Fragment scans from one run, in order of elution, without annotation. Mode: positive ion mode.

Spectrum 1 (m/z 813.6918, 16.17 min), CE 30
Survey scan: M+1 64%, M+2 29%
184.073 999

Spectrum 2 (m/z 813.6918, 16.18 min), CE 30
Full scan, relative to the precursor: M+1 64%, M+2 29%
184.073 999
185.076 55

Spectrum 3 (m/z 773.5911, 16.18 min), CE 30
184.073 999
185.077 53
632.570 71

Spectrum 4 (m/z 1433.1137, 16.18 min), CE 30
325.273 891
326.280 320
392.293 256
484.158 167
577.555 999
734.590 142

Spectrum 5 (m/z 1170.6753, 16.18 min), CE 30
133.065 433
142.852 279
159.120 546
193.138 276
225.032 357
295.158 315
407.119 316
531.234 389
613.309 999
614.309 319
695.389 789

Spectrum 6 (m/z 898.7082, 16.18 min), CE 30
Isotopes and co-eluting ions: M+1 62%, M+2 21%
125.367 483
152.178 524
153.282 606
184.075 999

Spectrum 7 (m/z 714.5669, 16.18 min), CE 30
83.049 332
85.065 380
95.085 439
113.060 999
150.168 263
173.081 583
264.282 299
395.317 561
573.589 343

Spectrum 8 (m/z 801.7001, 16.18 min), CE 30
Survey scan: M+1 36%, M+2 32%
184.073 999

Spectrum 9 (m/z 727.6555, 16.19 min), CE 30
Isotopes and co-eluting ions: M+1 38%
154.878 979
155.980 999
198.877 979
300.113 813

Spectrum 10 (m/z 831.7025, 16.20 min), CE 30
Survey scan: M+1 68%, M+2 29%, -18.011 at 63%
132.978 368
184.074 999
200.009 266
250.253 955
577.554 519
588.570 327
786.858 321

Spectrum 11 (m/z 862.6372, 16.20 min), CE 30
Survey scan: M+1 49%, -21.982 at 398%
146.982 119
184.073 253
185.078 53
455.155 51
629.330 45
679.563 108
700.940 54
762.135 52
862.638 999

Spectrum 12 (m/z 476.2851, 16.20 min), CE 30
59.060 615
77.949 318
88.112 999
141.096 318

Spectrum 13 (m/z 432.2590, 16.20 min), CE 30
65.365 163
82.558 151
88.112 999
96.775 168
100.388 178
117.570 161
264.783 194
346.013 160

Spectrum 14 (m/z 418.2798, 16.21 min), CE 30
59.060 638
60.562 414
88.112 999
132.670 515
374.574 589

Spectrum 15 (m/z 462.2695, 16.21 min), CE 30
64.232 400
72.329 400
80.921 356
88.112 999
95.746 443
102.127 779
165.231 351
245.501 397
391.530 385

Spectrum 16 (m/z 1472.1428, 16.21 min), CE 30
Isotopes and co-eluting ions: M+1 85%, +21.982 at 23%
159.117 448
184.073 506
360.746 491
432.886 465
615.572 999
656.177 457
725.305 462
732.727 449
1334.135 501

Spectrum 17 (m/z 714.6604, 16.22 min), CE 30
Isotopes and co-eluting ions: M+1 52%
113.060 311
153.848 313
250.253 999
251.256 547
435.514 251
573.576 693

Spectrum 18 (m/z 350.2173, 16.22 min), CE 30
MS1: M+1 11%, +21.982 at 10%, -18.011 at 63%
50.075 930
53.284 846
63.549 790
66.408 745
96.476 727
100.258 754
100.652 727
110.988 919
147.337 768
151.096 999
152.632 723
237.396 815
338.648 845

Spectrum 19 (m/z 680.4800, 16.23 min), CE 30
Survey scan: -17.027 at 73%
212.155 664
360.026 696
496.270 759
552.339 679
608.392 999

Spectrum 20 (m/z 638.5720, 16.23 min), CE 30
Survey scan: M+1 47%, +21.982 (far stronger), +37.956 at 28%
93.110 999
95.934 870
431.932 903
545.314 846

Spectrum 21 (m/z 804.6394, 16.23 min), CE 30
184.073 999
185.076 133

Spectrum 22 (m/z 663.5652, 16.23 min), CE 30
383.140 46
439.203 250
495.265 999
496.270 139
551.328 579
552.332 70
607.390 194

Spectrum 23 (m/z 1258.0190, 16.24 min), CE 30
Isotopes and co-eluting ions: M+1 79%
275.870 631
334.415 523
665.512 999
666.530 722

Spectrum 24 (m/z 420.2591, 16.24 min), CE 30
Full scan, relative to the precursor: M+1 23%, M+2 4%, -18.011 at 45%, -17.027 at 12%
55.379 673
62.311 701
88.112 999
266.773 746

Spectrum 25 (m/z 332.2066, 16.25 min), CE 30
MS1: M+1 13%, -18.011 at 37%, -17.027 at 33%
88.112 999
100.955 706
162.937 667
169.086 818
252.106 824

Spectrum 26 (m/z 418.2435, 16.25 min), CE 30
57.033 266
59.060 572
74.096 423
88.112 999
140.856 273
304.039 292

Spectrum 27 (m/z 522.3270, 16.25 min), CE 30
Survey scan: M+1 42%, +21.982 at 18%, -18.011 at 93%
88.112 999
102.127 630
152.169 491
271.210 461
311.762 484

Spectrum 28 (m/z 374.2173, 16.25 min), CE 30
74.096 401
88.112 999
99.019 292
101.018 260
347.752 287

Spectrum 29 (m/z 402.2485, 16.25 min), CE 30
88.112 999
102.127 484
170.096 311
348.735 298

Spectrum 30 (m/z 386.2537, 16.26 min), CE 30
88.112 999
102.128 226
207.786 177
353.089 158

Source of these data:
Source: Caenorhabditis elegans
Mass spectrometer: Thermo Orbitrap ID-X Tribrid
Study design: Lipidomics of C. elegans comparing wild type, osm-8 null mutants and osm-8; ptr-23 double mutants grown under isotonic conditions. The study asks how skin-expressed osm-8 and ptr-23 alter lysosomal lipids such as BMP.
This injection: method: positive mode lipidomics, C18; time: day 1 adult; medium: NGM plates with OP50, 51 mM NaCl; genotype: osm-8(dr170) ptr-23(dr180) double mutant; material: whole worms (day 1 adults)
Project: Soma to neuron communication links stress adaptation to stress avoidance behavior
